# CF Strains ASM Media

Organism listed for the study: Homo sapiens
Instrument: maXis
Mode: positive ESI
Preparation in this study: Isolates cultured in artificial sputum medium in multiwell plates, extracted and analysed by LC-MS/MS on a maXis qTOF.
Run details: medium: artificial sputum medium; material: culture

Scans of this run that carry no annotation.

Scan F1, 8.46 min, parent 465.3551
81.0679: 5, 87.8670: 7, 102.0883: 17, 109.0713: 5, 112.1234: 6, 121.0990: 7, 123.1132: 16, 125.1330: 7, 133.0851: 7, 147.0483: 6, 168.0763: 6, 184.1698: 5, 184.2130: 6, 184.9773: 6, 185.0368: 7, 199.0580: 6, 205.1716: 5, 267.2611: 7, 295.2320: 5, 311.2946: 71, 312.2994: 6, 312.3423: 5, 321.2368: 6, 328.3233: 22, 329.3247: 5, 337.1591: 5, 353.2292: 10, 368.3518: 100, 369.3558: 9, 370.3556: 5, 375.3439: 7, 406.2805: 5, 412.3709: 5, 463.2279: 5, 463.2811: 5, 465.3553: 73

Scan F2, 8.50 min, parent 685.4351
83.9428: 9, 102.0887: 13, 120.9635: 11, 129.1023: 10, 133.0875: 10, 135.1132: 9, 242.2854: 10, 270.0667: 9, 276.2431: 8, 288.9000: 9, 289.2109: 9, 292.3123: 16, 301.1672: 11, 325.2752: 8, 327.1713: 9, 333.2397: 9, 343.2346: 10, 347.8275: 11, 353.2678: 100, 353.3285: 10, 354.2682: 31, 355.2711: 22, 356.2415: 8, 361.1886: 9, 369.1924: 9, 414.3136: 11, 498.2646: 9, 579.3951: 12, 584.1321: 10, 613.4319: 8, 665.4880: 10, 681.4284: 10, 682.4138: 11, 682.4484: 10, 682.6268: 16, 685.4317: 62

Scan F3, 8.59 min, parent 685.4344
93.0680: 12, 116.9869: 14, 131.0838: 12, 137.1262: 13, 169.0829: 12, 181.0885: 12, 184.0733: 38, 189.0085: 14, 205.1033: 14, 223.0534: 12, 285.1582: 17, 293.1794: 13, 315.2015: 17, 326.2241: 19, 329.1192: 13, 330.1586: 12, 331.2249: 16, 353.2687: 12, 354.2592: 11, 370.3618: 12, 384.2928: 13, 410.3575: 12, 426.2615: 12, 445.9325: 11, 453.4358: 13, 467.2282: 14, 492.3759: 12, 503.1437: 11, 544.3333: 14, 575.5159: 12, 608.3891: 12, 615.3925: 12, 663.4427: 22, 664.4825: 12, 682.4133: 13, 685.4311: 100

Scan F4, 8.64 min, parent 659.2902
117.0837: 12, 155.0068: 11, 188.1569: 9, 213.1260: 11, 228.0901: 10, 246.7396: 9, 247.0801: 11, 267.1248: 21, 279.2113: 11, 291.1953: 12, 301.1362: 12, 304.0962: 15, 311.2965: 13, 323.1772: 14, 333.9985: 10, 338.0286: 11, 353.2052: 10, 371.3152: 13, 377.2066: 10, 383.1444: 10, 403.2573: 9, 437.8556: 11, 439.1960: 11, 445.2821: 11, 484.9325: 12, 495.2650: 35, 496.2654: 18, 501.2642: 11, 526.1822: 11, 527.1813: 17, 583.2340: 10, 631.3338: 11, 639.3135: 16, 643.0553: 9, 657.4321: 15, 659.2874: 100

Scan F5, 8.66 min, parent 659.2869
105.0361: 6, 115.0790: 3, 146.0785: 3, 175.1435: 5, 185.0071: 3, 247.2394: 4, 273.9845: 3, 279.0953: 3, 297.1137: 3, 305.2898: 3, 307.2657: 3, 314.1121: 3, 319.2307: 3, 324.8669: 3, 333.2070: 4, 333.9912: 5, 371.0776: 3, 394.0889: 8, 398.3940: 3, 399.7878: 3, 439.2167: 3, 495.2614: 3, 503.2956: 3, 552.3350: 4, 571.3416: 3, 581.2360: 3, 582.2453: 7, 584.2458: 7, 586.4932: 4, 622.3951: 3, 638.3052: 5, 639.2998: 8, 640.3110: 3, 651.3639: 3, 657.0430: 3, 659.2870: 100

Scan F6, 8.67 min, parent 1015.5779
148.1254: 11, 164.0063: 18, 203.1352: 11, 237.1059: 10, 305.8318: 10, 356.2977: 10, 357.1988: 12, 376.3185: 17, 377.3173: 11, 377.3314: 16, 379.2802: 39, 379.3353: 14, 380.2792: 20, 381.2789: 11, 385.1859: 13, 451.2671: 14, 494.3055: 11, 495.3270: 13, 570.5483: 12, 591.5444: 11, 637.3214: 15, 658.2512: 13, 658.7817: 10, 659.2838: 100, 660.2896: 72, 660.4154: 12, 661.1103: 10, 661.2917: 12, 663.3765: 11, 671.0579: 10, 678.2905: 11, 678.3433: 16, 685.4329: 31, 686.4198: 10, 726.5532: 21, 780.5610: 11

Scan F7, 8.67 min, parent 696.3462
83.0455: 12, 109.0983: 8, 117.0902: 9, 191.1050: 9, 239.2318: 17, 257.0844: 9, 283.2832: 9, 293.1285: 8, 299.1146: 8, 300.9223: 8, 337.0115: 9, 343.9235: 9, 355.0306: 10, 393.0846: 24, 400.1695: 10, 445.1271: 8, 448.1014: 9, 525.4664: 8, 551.4997: 14, 553.5035: 10, 553.5737: 12, 554.5140: 16, 568.2478: 8, 578.5483: 8, 581.2434: 37, 582.2501: 13, 582.4660: 10, 583.2470: 8, 637.3018: 50, 638.3094: 14, 640.3209: 10, 659.2849: 100, 660.2888: 10, 677.3083: 8, 694.0972: 8, 694.4069: 8

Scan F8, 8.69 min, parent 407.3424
68.0703: 6, 101.1048: 6, 123.0669: 6, 124.9997: 7, 130.9177: 4, 135.0808: 7, 149.0219: 4, 151.9971: 5, 162.1404: 5, 178.9788: 4, 180.1749: 5, 184.0740: 22, 189.1725: 5, 196.1223: 5, 208.2095: 7, 224.1800: 7, 251.0521: 4, 256.1417: 7, 264.2684: 22, 265.2631: 4, 271.9842: 5, 281.2143: 8, 293.2475: 5, 295.1842: 4, 310.1610: 4, 327.2610: 5, 363.1630: 6, 369.1844: 6, 386.3414: 5, 386.9903: 5, 388.3327: 5, 388.7637: 5, 391.3234: 4, 405.2952: 9, 405.3417: 12, 407.3422: 100

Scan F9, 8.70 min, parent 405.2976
77.0369: 47, 82.0628: 49, 91.0500: 55, 92.9874: 66, 105.0706: 50, 116.9827: 63, 119.0947: 66, 121.0625: 90, 122.0674: 37, 124.9974: 37, 138.0920: 58, 147.1109: 45, 150.1329: 44, 171.0296: 33, 182.0822: 78, 183.0923: 75, 184.0704: 100, 185.0773: 41, 195.0881: 50, 196.0964: 65, 199.0954: 33, 215.1416: 33, 217.1523: 44, 222.0155: 44, 241.1911: 40, 244.9192: 50, 245.1557: 52, 258.1594: 43, 264.2576: 49, 287.0376: 37, 367.3463: 39, 385.3497: 37, 386.3621: 44, 387.3773: 36, 403.2849: 37, 405.2987: 37

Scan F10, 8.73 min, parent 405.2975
83.0834: 37, 95.0827: 42, 96.0875: 56, 114.0873: 36, 122.0670: 72, 131.0860: 32, 147.1157: 26, 149.0226: 35, 153.0256: 49, 163.1442: 28, 172.0398: 36, 173.1340: 39, 182.0825: 82, 184.0745: 100, 185.0718: 43, 191.0141: 30, 195.0961: 33, 196.1027: 32, 197.1061: 40, 201.9044: 52, 204.0483: 38, 217.1991: 40, 233.0763: 32, 237.1393: 25, 255.2261: 30, 256.2115: 37, 264.2680: 85, 292.1081: 35, 298.6950: 27, 300.7634: 23, 301.9332: 23, 308.3326: 23, 341.0317: 25, 343.2746: 24, 367.3400: 29, 389.4026: 24

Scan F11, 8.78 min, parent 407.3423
83.0799: 6, 87.0954: 6, 93.0661: 5, 103.0792: 8, 107.0462: 7, 121.0968: 5, 133.0003: 5, 140.0679: 6, 144.9907: 7, 145.0137: 5, 146.0232: 5, 149.0219: 5, 156.9955: 7, 157.0154: 7, 169.0752: 6, 170.9881: 5, 173.1001: 5, 175.0014: 7, 182.0862: 17, 184.0712: 26, 185.0083: 14, 187.0650: 7, 189.0046: 11, 195.0937: 5, 200.9905: 6, 202.0939: 6, 210.1271: 7, 212.1056: 7, 264.2722: 14, 279.1746: 5, 323.3281: 8, 325.1607: 6, 352.2866: 8, 404.3716: 6, 405.2928: 5, 407.3412: 100

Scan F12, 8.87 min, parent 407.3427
72.9997: 6, 86.0942: 6, 97.1016: 6, 122.0538: 5, 135.0924: 6, 135.1153: 4, 171.9959: 5, 178.1146: 6, 182.0824: 5, 183.0223: 5, 184.0744: 17, 189.0086: 5, 192.1373: 6, 193.1412: 5, 221.1772: 6, 242.8550: 5, 249.0588: 6, 249.1592: 4, 250.1799: 14, 251.1773: 5, 258.0926: 4, 264.2678: 13, 265.8690: 6, 267.1768: 7, 278.2057: 6, 314.0945: 5, 339.2590: 5, 352.3539: 5, 356.0426: 5, 363.2920: 5, 380.4294: 5, 391.3511: 5, 393.2331: 6, 394.0692: 6, 405.2961: 16, 407.3422: 100

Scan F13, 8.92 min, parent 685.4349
65.0842: 9, 80.9215: 6, 107.0852: 8, 109.1086: 8, 110.0658: 6, 111.1132: 8, 132.0779: 6, 184.0764: 16, 197.0754: 6, 233.9968: 6, 250.1797: 9, 255.2294: 7, 301.2172: 8, 304.2207: 6, 314.2598: 6, 354.1992: 6, 355.0939: 7, 370.2315: 6, 383.2685: 6, 405.2353: 6, 407.2585: 7, 427.2222: 6, 429.2502: 6, 455.2703: 6, 464.2294: 6, 497.2634: 6, 505.2101: 6, 530.5286: 7, 585.4919: 6, 608.3846: 7, 637.6421: 6, 645.2290: 6, 665.4620: 7, 671.0161: 6, 683.3966: 6, 685.4330: 100

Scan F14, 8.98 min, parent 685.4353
94.0698: 4, 113.1403: 4, 117.0901: 4, 123.0802: 5, 137.1355: 4, 139.1073: 4, 141.0601: 4, 153.1265: 4, 184.0754: 5, 222.1192: 4, 239.1087: 4, 266.1736: 4, 297.2026: 5, 309.1221: 4, 315.1591: 4, 322.1352: 4, 353.2946: 4, 365.4318: 4, 366.2961: 5, 367.2733: 4, 431.0850: 5, 495.2677: 4, 524.4095: 4, 534.3387: 4, 553.3362: 6, 554.3641: 4, 564.4960: 6, 606.3378: 4, 610.4022: 4, 631.9379: 4, 681.4858: 4, 682.2990: 4, 682.5794: 5, 683.4213: 4, 683.4885: 5, 685.4362: 100

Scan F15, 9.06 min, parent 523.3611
95.0808: 10, 109.1045: 9, 111.1153: 11, 125.1330: 9, 157.0826: 12, 162.0493: 10, 163.0351: 8, 172.9902: 8, 173.0922: 10, 183.0600: 9, 190.1086: 14, 191.0691: 8, 191.1213: 9, 196.9890: 8, 209.0777: 8, 211.0913: 49, 212.0939: 10, 217.9498: 8, 238.2457: 8, 242.1150: 9, 244.8881: 8, 264.2700: 10, 292.2815: 8, 296.2849: 9, 313.2729: 19, 314.2709: 9, 367.2618: 9, 377.1175: 10, 382.3256: 11, 393.1894: 9, 422.2366: 8, 505.3040: 7, 509.4188: 10, 520.2541: 9, 521.3571: 10, 523.3593: 100

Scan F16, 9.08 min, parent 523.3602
87.0397: 10, 96.0759: 10, 101.0688: 9, 126.9071: 10, 138.0776: 13, 169.1398: 10, 182.0823: 10, 209.0777: 10, 211.0936: 18, 212.0910: 8, 226.8787: 8, 227.1302: 10, 242.2790: 11, 245.0406: 9, 254.2174: 9, 257.2543: 10, 264.2668: 8, 267.1246: 16, 268.1230: 8, 270.3246: 8, 295.1978: 8, 307.1471: 8, 313.2707: 16, 363.2046: 9, 441.2351: 8, 465.3480: 9, 482.2437: 9, 496.3846: 8, 499.2009: 13, 506.5381: 9, 511.5028: 9, 519.9489: 9, 520.3705: 8, 521.3336: 16, 521.4490: 16, 523.3597: 100

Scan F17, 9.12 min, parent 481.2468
83.9500: 7, 133.0690: 8, 140.9633: 9, 149.1335: 11, 163.1469: 9, 167.9732: 8, 170.0303: 8, 170.9881: 8, 177.1088: 9, 177.1670: 12, 189.1232: 8, 202.8745: 11, 221.1424: 14, 227.1302: 8, 259.0929: 7, 275.0814: 7, 277.0396: 8, 309.1570: 8, 309.2095: 9, 310.2695: 12, 310.9246: 9, 310.9597: 8, 326.2855: 14, 327.3005: 8, 348.1461: 12, 371.2421: 8, 376.2301: 7, 410.3655: 7, 421.8201: 8, 425.1829: 20, 463.3733: 9, 466.3605: 9, 476.6724: 9, 479.3199: 8, 479.5410: 9, 481.2483: 100

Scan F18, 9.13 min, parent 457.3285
115.0747: 9, 124.9998: 11, 139.0393: 11, 143.1025: 14, 147.1134: 16, 159.1096: 11, 165.1614: 8, 175.0171: 9, 178.0757: 9, 181.0778: 11, 195.1713: 9, 197.0354: 10, 227.2035: 13, 228.2010: 11, 237.1452: 10, 239.1487: 10, 245.1028: 14, 253.1061: 11, 255.1214: 10, 256.2631: 8, 291.0778: 100, 292.0783: 12, 309.3248: 10, 312.2861: 14, 331.1924: 12, 335.3329: 9, 347.1428: 47, 348.1432: 25, 349.1483: 11, 369.3099: 9, 375.1359: 9, 401.3073: 9, 403.2015: 31, 404.2126: 11, 410.3936: 8, 455.2661: 9

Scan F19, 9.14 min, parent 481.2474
66.0113: 8, 81.0647: 10, 97.0976: 8, 129.0976: 11, 144.0839: 9, 144.1030: 10, 149.1359: 9, 159.1297: 8, 187.0513: 7, 195.8829: 12, 222.2199: 7, 235.0593: 7, 265.2468: 8, 275.0836: 15, 279.8957: 12, 294.1536: 9, 313.8794: 7, 317.0747: 9, 337.2540: 7, 340.8226: 9, 349.1334: 8, 363.1554: 7, 367.2924: 7, 392.2282: 7, 404.2094: 7, 415.0782: 9, 421.2039: 9, 424.1955: 7, 425.1849: 16, 441.2969: 18, 442.3148: 7, 443.1872: 9, 465.3137: 7, 466.3648: 9, 479.5715: 8, 481.2473: 100

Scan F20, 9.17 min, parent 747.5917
64.9223: 15, 97.0976: 12, 132.0939: 13, 135.1015: 20, 184.0731: 83, 185.0741: 26, 191.1749: 12, 202.9651: 12, 241.0274: 12, 260.2043: 12, 276.2361: 12, 294.2751: 13, 295.2865: 11, 306.2697: 14, 310.1188: 12, 310.3032: 13, 325.2680: 15, 342.3120: 14, 354.3825: 12, 385.2322: 45, 387.2755: 12, 389.2999: 29, 391.3287: 22, 399.2392: 14, 421.2567: 15, 434.2396: 13, 437.2022: 12, 442.2543: 13, 481.9118: 12, 482.2523: 12, 588.3958: 12, 603.5303: 99, 604.5409: 23, 605.5494: 34, 605.6157: 12, 747.5939: 100

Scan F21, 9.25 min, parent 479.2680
81.0683: 6, 98.9853: 7, 139.1214: 8, 151.1094: 7, 153.9863: 6, 155.0810: 6, 184.0700: 8, 185.0747: 7, 214.0960: 8, 226.1876: 6, 231.1353: 6, 238.8353: 7, 239.1487: 7, 240.1642: 7, 247.0925: 6, 257.1959: 11, 275.0977: 6, 282.2787: 6, 292.0709: 6, 293.0807: 6, 310.3081: 7, 315.3004: 6, 321.2226: 6, 339.2831: 7, 347.2977: 7, 350.2784: 6, 402.2307: 6, 405.3915: 10, 425.1898: 6, 432.3820: 7, 433.3539: 7, 459.3386: 7, 461.2748: 6, 477.3658: 8, 477.5148: 8, 479.2685: 100

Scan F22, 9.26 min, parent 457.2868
93.0641: 12, 116.9890: 15, 123.1133: 11, 136.8587: 9, 147.1158: 10, 170.1236: 8, 187.1193: 11, 191.1709: 8, 195.1158: 11, 209.0910: 13, 213.0736: 9, 235.1996: 11, 257.2596: 8, 281.0810: 8, 283.2581: 12, 284.2693: 8, 289.1008: 62, 291.0833: 12, 314.2776: 11, 323.2816: 12, 327.1280: 12, 341.2813: 12, 345.1630: 100, 345.2159: 13, 346.1707: 21, 353.2199: 11, 401.2251: 52, 402.2229: 27, 415.2193: 10, 426.3682: 10, 436.1848: 8, 437.1568: 10, 439.4207: 9, 441.3312: 10, 455.3034: 8, 457.2917: 9

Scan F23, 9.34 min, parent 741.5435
81.0700: 19, 95.0847: 16, 120.9658: 15, 123.1419: 16, 135.9486: 16, 138.0542: 15, 145.9968: 17, 163.1469: 17, 164.0054: 44, 180.1775: 15, 201.1624: 15, 204.1280: 18, 247.2435: 21, 251.2280: 17, 263.2317: 30, 265.2733: 15, 306.2748: 26, 322.3101: 15, 337.2765: 17, 343.2233: 17, 359.1851: 16, 381.2907: 24, 409.9791: 16, 442.2588: 16, 471.3234: 15, 558.4700: 21, 577.5213: 20, 600.5027: 15, 601.5197: 26, 602.5226: 17, 603.5292: 100, 604.5300: 32, 682.4772: 33, 683.4905: 23, 738.5057: 16, 741.5537: 18

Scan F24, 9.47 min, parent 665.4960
81.0665: 4, 99.0803: 4, 133.0921: 4, 161.1246: 4, 207.2156: 4, 227.1275: 4, 252.2785: 4, 264.2708: 8, 265.2664: 10, 283.2617: 6, 311.1283: 4, 312.2970: 5, 313.2736: 6, 335.2228: 6, 339.1333: 4, 347.1606: 4, 353.2289: 19, 354.2272: 6, 355.2386: 4, 385.1588: 4, 409.2530: 15, 410.2582: 7, 421.2288: 4, 495.2662: 10, 496.3896: 4, 520.1625: 4, 520.3484: 4, 551.3362: 7, 552.3430: 7, 564.5061: 4, 607.3997: 9, 626.4587: 5, 628.6021: 5, 663.3615: 4, 663.4669: 6, 665.4966: 100

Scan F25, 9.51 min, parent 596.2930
86.0964: 5, 138.0005: 5, 184.0700: 5, 189.0685: 5, 193.1548: 5, 223.0979: 5, 237.1118: 4, 244.1577: 5, 250.9759: 5, 267.1994: 6, 267.2838: 6, 270.2069: 5, 283.1510: 5, 283.2781: 6, 291.2120: 9, 299.0698: 5, 310.3113: 17, 311.3160: 5, 312.3353: 5, 325.3255: 5, 338.3427: 5, 355.3525: 5, 375.2052: 6, 376.3381: 5, 389.1282: 5, 396.3837: 8, 397.3866: 7, 419.3456: 5, 472.9127: 5, 494.3136: 5, 497.2836: 12, 498.3041: 5, 545.3493: 5, 592.7049: 5, 594.4387: 5, 596.2932: 100

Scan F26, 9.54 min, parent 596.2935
89.0575: 17, 131.0816: 8, 135.1109: 8, 137.1006: 9, 141.1451: 11, 157.8585: 9, 175.0909: 11, 192.1286: 8, 205.1119: 8, 245.1403: 11, 250.2303: 7, 275.1109: 9, 282.2721: 7, 283.3117: 9, 297.7959: 8, 298.3141: 8, 309.3266: 25, 310.3131: 38, 311.2903: 16, 313.3234: 10, 337.2432: 8, 366.2495: 7, 396.3824: 12, 397.4106: 8, 435.2928: 8, 441.2437: 7, 442.2213: 11, 485.3045: 11, 497.2751: 9, 503.5185: 8, 519.2740: 8, 538.3256: 7, 553.4333: 8, 593.3727: 9, 594.3275: 8, 596.2922: 100

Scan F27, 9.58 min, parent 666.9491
87.0425: 100, 117.0893: 24, 133.0851: 21, 143.1049: 15, 157.1267: 19, 163.1113: 17, 168.1072: 24, 173.1136: 17, 194.1451: 17, 200.1214: 41, 203.1294: 39, 229.1607: 18, 239.1824: 20, 257.0746: 17, 258.1690: 18, 261.1689: 23, 265.2741: 25, 280.1518: 16, 282.2745: 17, 319.2146: 34, 408.2059: 17, 408.2983: 18, 409.1543: 15, 413.3022: 15, 417.2485: 18, 420.2579: 15, 428.3076: 15, 506.3054: 16, 551.3249: 15, 566.4908: 16, 608.3972: 24, 609.4235: 16, 648.6387: 17, 663.4598: 33, 664.4245: 23, 665.4328: 21

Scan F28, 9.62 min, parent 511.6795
101.0708: 6, 133.0850: 6, 146.0261: 100, 147.0286: 11, 169.0415: 6, 172.0389: 5, 177.1087: 5, 191.0388: 6, 200.0251: 5, 205.1943: 5, 210.1529: 5, 218.0256: 6, 222.2317: 5, 256.2614: 6, 262.0385: 5, 291.0864: 5, 303.3060: 5, 347.1475: 10, 377.3722: 5, 385.0359: 5, 385.1816: 5, 403.2002: 27, 422.2120: 5, 425.2871: 5, 429.1678: 5, 459.2664: 12, 469.3185: 5, 469.4003: 5, 474.0847: 6, 486.1584: 5, 491.9875: 5, 493.3713: 6, 495.1495: 5, 508.3571: 7, 509.3784: 11, 509.4338: 6

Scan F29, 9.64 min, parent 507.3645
115.0768: 14, 132.1031: 12, 135.1154: 13, 146.0231: 13, 155.1131: 12, 155.8393: 11, 169.0492: 13, 185.1259: 13, 195.0972: 34, 196.0997: 11, 205.2142: 12, 206.1978: 10, 218.0247: 12, 220.0413: 12, 221.8970: 14, 229.1531: 14, 236.1974: 12, 251.1202: 10, 254.2591: 10, 255.0801: 11, 299.3000: 11, 311.2927: 11, 313.2689: 31, 315.0073: 13, 335.2418: 10, 336.3309: 13, 337.2429: 10, 405.3192: 12, 461.2745: 11, 463.3475: 18, 463.3817: 11, 482.2741: 12, 486.4390: 10, 492.2301: 13, 505.3848: 15, 507.3636: 100

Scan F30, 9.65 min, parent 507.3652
85.0977: 12, 86.0963: 11, 98.9813: 12, 107.0852: 13, 151.0916: 13, 175.1512: 10, 178.2003: 12, 190.0675: 11, 195.0976: 32, 196.1027: 11, 218.0296: 10, 222.2258: 11, 240.2288: 11, 242.2758: 10, 251.0577: 14, 251.1232: 15, 253.2673: 10, 256.2734: 12, 279.1512: 11, 282.2798: 10, 306.2940: 10, 313.2738: 22, 314.2774: 28, 335.2126: 10, 335.2525: 13, 335.2963: 11, 337.0786: 11, 348.2906: 11, 350.3377: 11, 381.2979: 10, 398.1437: 10, 463.2915: 12, 477.4016: 13, 486.0795: 10, 505.3083: 12, 507.3660: 100
